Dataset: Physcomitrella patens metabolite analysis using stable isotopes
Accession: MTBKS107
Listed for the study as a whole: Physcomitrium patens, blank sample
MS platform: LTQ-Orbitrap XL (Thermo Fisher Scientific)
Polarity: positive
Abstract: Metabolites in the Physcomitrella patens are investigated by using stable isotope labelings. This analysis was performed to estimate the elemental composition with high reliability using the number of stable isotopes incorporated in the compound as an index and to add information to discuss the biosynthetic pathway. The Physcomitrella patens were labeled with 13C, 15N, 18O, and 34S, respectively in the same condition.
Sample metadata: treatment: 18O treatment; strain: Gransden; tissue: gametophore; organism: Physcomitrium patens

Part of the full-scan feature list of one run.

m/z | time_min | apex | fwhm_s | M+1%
148.067 | 5.96 | 1.1e5 | 10 | -
279.988 | 5.96 | 7.8e4 | 18 | -
512.023 | 5.96 | 7.6e4 | 12 | -
133.061 | 5.96 | 7.6e4 | 8 | -
405.198 | 5.96 | 3.7e4 | 8 | -
451.030 | 5.96 | 2.8e4 | 8 | -
508.187 | 5.96 | 2.7e4 | 7 | -
263.100 | 5.96 | 2.5e4 | 8 | -
412.050 | 5.96 | 2.3e4 | 9 | -
332.967 | 5.96 | 2.2e4 | 12 | -
812.230 | 5.96 | 1.8e4 | 7 | -
314.108 | 5.96 | 1.7e4 | 10 | -
282.222 | 5.96 | 1.6e4 | 53 | -
293.063 | 5.96 | 1.5e4 | 7 | -
179.128 | 5.96 | 1.4e4 | 15 | -
203.103 | 5.99 | 1.3e5 | 10 | 18
219.027 | 5.99 | 1.1e5 | 16 | -
380.108 | 5.99 | 8.7e4 | 9 | 36
478.125 | 5.99 | 7.8e4 | 7 | 51
361.134 | 5.99 | 7.8e4 | 9 | -
152.581 | 5.99 | 7.4e4 | 7 | -
504.041 | 5.99 | 6.6e4 | 9 | -
296.134 | 5.99 | 5.6e4 | 12 | -
513.031 | 5.99 | 5.3e4 | 8 | -
228.544 | 5.99 | 5.0e4 | 10 | -
294.003 | 5.99 | 4.8e4 | 10 | -
166.053 | 5.99 | 4.3e4 | 9 | -
249.108 | 5.99 | 3.9e4 | 10 | -
298.564 | 5.99 | 3.8e4 | 9 | -
280.085 | 5.99 | 3.3e4 | 7 | -
506.045 | 5.99 | 3.2e4 | 7 | -
221.113 | 5.99 | 2.8e4 | 12 | -
214.082 | 5.99 | 2.7e4 | 7 | -
177.100 | 5.99 | 2.6e4 | 14 | -
197.724 | 5.99 | 2.6e4 | 7 | -
181.071 | 5.99 | 2.6e4 | 19 | -
405.098 | 5.99 | 2.6e4 | 12 | -
378.161 | 5.99 | 2.5e4 | 10 | -
367.064 | 5.99 | 2.3e4 | 12 | -
470.139 | 5.99 | 1.8e4 | 7 | -
356.166 | 5.99 | 1.6e4 | 7 | -
578.622 | 5.99 | 1.6e4 | 27 | -
399.090 | 5.99 | 1.5e4 | 9 | -
302.064 | 5.99 | 1.5e4 | 14 | -
130.083 | 6.02 | 1.0e5 | 9 | -
402.129 | 6.02 | 9.7e4 | 9 | -
290.076 | 6.02 | 9.3e4 | 9 | -
305.159 | 6.02 | 8.3e4 | 9 | -
121.068 | 6.02 | 7.4e4 | 7 | -
144.573 | 6.02 | 7.2e4 | 9 | -
564.213 | 6.02 | 6.8e4 | 7 | -
208.030 | 6.02 | 6.1e4 | 14 | -
309.129 | 6.02 | 5.2e4 | 12 | -
422.680 | 6.02 | 5.1e4 | 7 | -
280.995 | 6.02 | 5.0e4 | 14 | -
370.074 | 6.02 | 4.0e4 | 9 | 30
182.985 | 6.02 | 3.9e4 | 22 | -
372.119 | 6.02 | 3.8e4 | 9 | -
282.087 | 6.02 | 3.6e4 | 10 | -
287.135 | 6.02 | 3.6e4 | 9 | -
492.192 | 6.02 | 3.2e4 | 9 | -
325.982 | 6.02 | 2.3e4 | 18 | -
279.119 | 6.02 | 2.2e4 | 15 | -
388.145 | 6.02 | 1.9e4 | 10 | -
192.055 | 6.02 | 1.9e4 | 9 | -
220.557 | 6.02 | 1.7e4 | 7 | -
489.115 | 6.02 | 1.7e4 | 15 | -
131.034 | 6.02 | 1.4e4 | 10 | -
434.187 | 6.04 | 9.9e4 | 9 | -
255.107 | 6.04 | 7.5e4 | 7 | -
485.696 | 6.04 | 6.4e4 | 5 | -
183.086 | 6.04 | 5.7e4 | 9 | -
179.055 | 6.04 | 5.3e4 | 11 | -
174.100 | 6.04 | 4.9e4 | 7 | -
304.153 | 6.04 | 4.2e4 | 11 | -
304.168 | 6.04 | 4.1e4 | 9 | -
323.977 | 6.04 | 4.0e4 | 16 | -
152.593 | 6.04 | 3.5e4 | 7 | -
594.109 | 6.04 | 3.4e4 | 12 | -
247.140 | 6.04 | 3.3e4 | 7 | -
150.020 | 6.04 | 3.2e4 | 12 | -
814.282 | 6.04 | 3.1e4 | 11 | -
152.578 | 6.04 | 2.8e4 | 7 | -
571.163 | 6.04 | 2.7e4 | 13 | -
461.188 | 6.04 | 2.6e4 | 11 | -
152.577 | 6.04 | 2.6e4 | 9 | -
206.102 | 6.04 | 2.4e4 | 9 | -
203.053 | 6.04 | 2.3e4 | 12 | -
151.039 | 6.04 | 2.3e4 | 14 | -
590.265 | 6.04 | 2.3e4 | 11 | -
455.116 | 6.04 | 2.3e4 | 7 | -
199.025 | 6.04 | 1.9e4 | 9 | -
297.040 | 6.04 | 1.6e4 | 12 | -
197.066 | 6.04 | 1.6e4 | 13 | -
578.568 | 6.04 | 1.6e4 | 10 | -
565.156 | 6.04 | 1.5e4 | 9 | -
127.039 | 6.08 | 1.3e5 | 20 | -
345.139 | 6.08 | 7.9e4 | 9 | -
223.081 | 6.08 | 7.8e4 | 9 | -
231.098 | 6.08 | 7.0e4 | 9 | -
652.229 | 6.08 | 6.6e4 | 14 | -
205.082 | 6.08 | 6.2e4 | 20 | -
604.220 | 6.08 | 4.2e4 | 11 | -
358.134 | 6.08 | 3.8e4 | 10 | -
200.044 | 6.08 | 3.7e4 | 14 | -
341.108 | 6.08 | 2.9e4 | 11 | -
251.034 | 6.08 | 2.8e4 | 16 | -
237.097 | 6.08 | 2.5e4 | 7 | -
346.135 | 6.08 | 2.4e4 | 10 | -
205.071 | 6.08 | 2.3e4 | 9 | -
236.096 | 6.08 | 2.1e4 | 7 | -
277.032 | 6.08 | 2.1e4 | 10 | -
518.219 | 6.08 | 1.8e4 | 11 | -
323.097 | 6.08 | 1.7e4 | 8 | -
311.097 | 6.08 | 1.6e4 | 12 | -
446.187 | 6.08 | 1.5e4 | 8 | -
305.087 | 6.08 | 1.4e4 | 7 | -
265.092 | 6.11 | 1.4e5 | 10 | -
221.066 | 6.11 | 1.4e5 | 15 | -
684.256 | 6.11 | 1.2e5 | 10 | -
180.087 | 6.11 | 1.2e5 | 10 | -
523.187 | 6.11 | 8.6e4 | 10 | -
576.099 | 6.11 | 6.5e4 | 8 | -
783.217 | 6.11 | 6.0e4 | 8 | -
376.145 | 6.11 | 5.7e4 | 10 | -
379.088 | 6.11 | 5.4e4 | 6 | -
289.057 | 6.11 | 4.6e4 | 10 | -
476.161 | 6.11 | 3.8e4 | 16 | -
577.209 | 6.11 | 3.6e4 | 8 | -
239.076 | 6.11 | 3.5e4 | 12 | -
547.145 | 6.11 | 2.9e4 | 8 | -
251.062 | 6.11 | 2.7e4 | 12 | -
176.092 | 6.11 | 2.5e4 | 14 | -
462.182 | 6.11 | 2.2e4 | 8 | -
529.117 | 6.11 | 2.0e4 | 9 | -
563.182 | 6.11 | 1.9e4 | 9 | -
258.118 | 6.11 | 1.8e4 | 7 | -
418.156 | 6.11 | 1.7e4 | 10 | -
443.049 | 6.11 | 1.5e4 | 9 | -
359.118 | 6.11 | 1.5e4 | 10 | -
229.130 | 6.11 | 1.4e4 | 9 | -
135.040 | 6.14 | 1.2e5 | 9 | -
186.956 | 6.14 | 1.0e5 | 9 | -
232.980 | 6.14 | 8.3e4 | 9 | -
414.162 | 6.14 | 7.8e4 | 9 | -
324.115 | 6.14 | 6.1e4 | 9 | -
118.086 | 6.14 | 6.0e4 | 9 | -
310.113 | 6.14 | 5.8e4 | 10 | -
459.146 | 6.14 | 5.3e4 | 9 | -
346.143 | 6.14 | 4.0e4 | 9 | -
357.125 | 6.14 | 3.7e4 | 7 | -
185.044 | 6.14 | 3.3e4 | 11 | -
723.196 | 6.14 | 3.1e4 | 9 | -
593.215 | 6.14 | 3.0e4 | 7 | -
581.193 | 6.14 | 2.9e4 | 9 | -
365.105 | 6.14 | 2.9e4 | 10 | -
250.092 | 6.14 | 2.4e4 | 9 | -
113.023 | 6.14 | 2.3e4 | 15 | -
489.193 | 6.14 | 1.9e4 | 9 | -
167.034 | 6.14 | 1.5e4 | 9 | -
178.059 | 6.18 | 1.3e5 | 11 | -
843.284 | 6.18 | 1.1e5 | 9 | 33
153.076 | 6.18 | 9.0e4 | 11 | -
535.173 | 6.18 | 5.0e4 | 9 | -
415.131 | 6.18 | 4.1e4 | 9 | -
505.162 | 6.18 | 2.4e4 | 16 | -
192.087 | 6.18 | 1.9e4 | 9 | -
222.120 | 6.18 | 1.8e4 | 9 | -
214.051 | 6.22 | 1.0e5 | 9 | -
129.066 | 6.22 | 9.9e4 | 12 | -
209.139 | 6.22 | 8.8e4 | 12 | -
533.219 | 6.22 | 3.0e4 | 16 | -
177.073 | 6.22 | 1.5e4 | 9 | -
119.107 | 6.26 | 7.8e4 | 49 | -
178.017 | 6.26 | 2.4e4 | 12 | -
173.092 | 6.26 | 1.5e4 | 9 | -
325.106 | 6.30 | 1.4e5 | 18 | -
325.120 | 6.30 | 1.4e5 | 16 | -
325.104 | 6.30 | 1.3e5 | 11 | -
325.123 | 6.30 | 9.7e4 | 16 | -
558.088 | 6.30 | 8.7e4 | 9 | -
527.158 | 6.30 | 8.0e4 | 9 | -
423.090 | 6.30 | 7.3e4 | 9 | -
1105.886 | 6.30 | 6.9e4 | 7 | -
325.099 | 6.30 | 6.9e4 | 16 | -
522.218 | 6.30 | 4.8e4 | 9 | -
522.185 | 6.30 | 4.6e4 | 9 | -
639.209 | 6.30 | 4.3e4 | 7 | -
529.135 | 6.30 | 4.1e4 | 9 | -
1097.875 | 6.30 | 3.2e4 | 15 | -
325.084 | 6.30 | 3.1e4 | 7 | -
325.138 | 6.30 | 2.3e4 | 15 | -
325.153 | 6.30 | 1.9e4 | 14 | -
280.051 | 6.33 | 1.1e5 | 7 | -
1368.489 | 6.33 | 1.1e5 | 7 | -
991.335 | 6.33 | 1.0e5 | 9 | 45
1018.857 | 6.33 | 6.2e4 | 9 | 69
638.250 | 6.33 | 6.0e4 | 13 | -
247.081 | 6.33 | 5.3e4 | 11 | -
316.124 | 6.33 | 4.9e4 | 9 | -
